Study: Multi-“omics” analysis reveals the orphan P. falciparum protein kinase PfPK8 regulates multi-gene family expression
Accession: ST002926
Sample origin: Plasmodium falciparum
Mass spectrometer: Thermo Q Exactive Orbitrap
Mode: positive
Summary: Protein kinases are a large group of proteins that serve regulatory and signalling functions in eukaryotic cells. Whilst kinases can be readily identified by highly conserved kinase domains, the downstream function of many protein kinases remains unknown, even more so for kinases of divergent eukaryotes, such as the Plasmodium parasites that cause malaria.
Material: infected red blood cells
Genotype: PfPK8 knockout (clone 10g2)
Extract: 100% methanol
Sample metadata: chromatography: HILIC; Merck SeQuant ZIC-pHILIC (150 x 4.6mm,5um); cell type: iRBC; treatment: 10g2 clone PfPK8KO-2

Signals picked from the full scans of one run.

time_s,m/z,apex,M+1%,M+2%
728,205.068,2.7e5,-,-
728,177.091,1.7e5,-,-
728,307.060,1.7e5,-,-
728,348.775,1.6e5,-,-
728,204.087,1.5e5,-,-
728,138.055,1.3e5,-,-
728,162.076,1.2e5,-,-
729,810.133,3.3e5,22,-
729,405.570,2.5e5,-,-
729,449.689,1.8e5,50,-
729,442.326,1.2e5,-,-
730,347.249,1.4e5,-,-
731,220.118,1.1e5,-,-
732,506.225,5.9e5,28,-
732,243.109,3.8e5,-,-
732,274.092,1.6e5,-,-
733,247.129,7.6e5,13,-
734,340.303,4.7e5,43,-
734,218.113,3.0e5,-,-
734,153.054,1.8e5,-,-
734,358.234,1.7e5,-,-
735,167.034,4.5e5,-,-
735,288.203,3.3e5,-,-
735,246.134,2.3e5,-,-
735,100.112,1.8e5,-,-
735,150.027,1.4e5,-,-
736,644.361,2.5e5,-,-
737,281.136,3.9e5,-,-
737,391.182,3.2e5,-,-
737,212.078,2.0e5,-,-
737,413.164,1.7e5,-,-
737,152.047,1.5e5,-,-
737,490.251,1.4e5,-,-
737,320.091,1.3e5,-,-
737,339.753,1.2e5,-,-
738,130.078,5.2e5,-,-
738,882.606,2.1e5,-,-
738,143.070,1.4e5,-,-
740,556.236,1.5e5,-,-
740,605.550,1.3e5,-,-
740,248.076,1.2e5,-,-
741,278.123,7.9e5,-,-
741,301.151,7.4e5,17,-
741,376.137,2.0e5,-,-
741,143.045,2.0e5,-,-
741,147.065,1.9e5,-,-
741,551.062,1.8e5,-,-
741,201.576,1.5e5,-,-
741,402.144,1.4e5,-,-
741,300.130,1.3e5,-,-
741,163.075,1.3e5,-,-
741,526.874,1.2e5,-,-
742,230.066,2.1e5,-,-
742,245.113,1.8e5,-,-
742,341.174,1.8e5,-,-
742,177.086,1.6e5,-,-
743,130.096,5.9e5,14,27
743,124.087,3.1e5,-,-
743,130.069,2.1e5,-,-
744,130.102,2.6e5,-,-
744,152.068,2.3e5,-,-
744,100.112,1.8e5,-,-
744,131.084,1.7e5,-,-
744,260.113,1.4e5,-,-
744,557.785,1.2e5,-,-
744,340.328,1.2e5,-,-
745,212.113,1.0e6,8,-
745,173.092,9.3e5,5,-
745,118.094,8.0e5,-,-
745,118.076,7.3e5,-,-
745,340.216,3.3e5,-,-
745,163.060,2.2e5,-,-
745,118.071,2.0e5,-,-
745,312.165,1.6e5,-,-
745,198.097,1.5e5,-,-
745,453.276,1.3e5,-,-
745,340.315,1.3e5,-,-
746,428.177,8.7e5,20,-
746,364.136,3.7e5,-,-
746,118.098,3.1e5,-,-
746,304.150,3.0e5,-,-
746,194.085,1.4e5,-,-
747,235.164,6.9e5,-,-
747,244.129,5.7e5,-,-
747,234.108,5.6e5,-,-
747,140.068,5.6e5,-,-
747,344.091,5.1e5,10,-
747,633.262,5.1e5,42,-
747,260.197,4.5e5,-,-
747,198.089,2.1e5,-,-
747,162.050,1.9e5,-,-
747,257.149,1.8e5,-,-
747,348.756,1.6e5,-,-
747,442.325,1.6e5,-,-
747,135.113,1.5e5,-,-
748,340.225,3.3e5,-,-
748,574.094,2.6e5,-,-
748,119.083,1.8e5,-,-
748,212.078,1.8e5,-,-
748,227.114,1.7e5,-,-
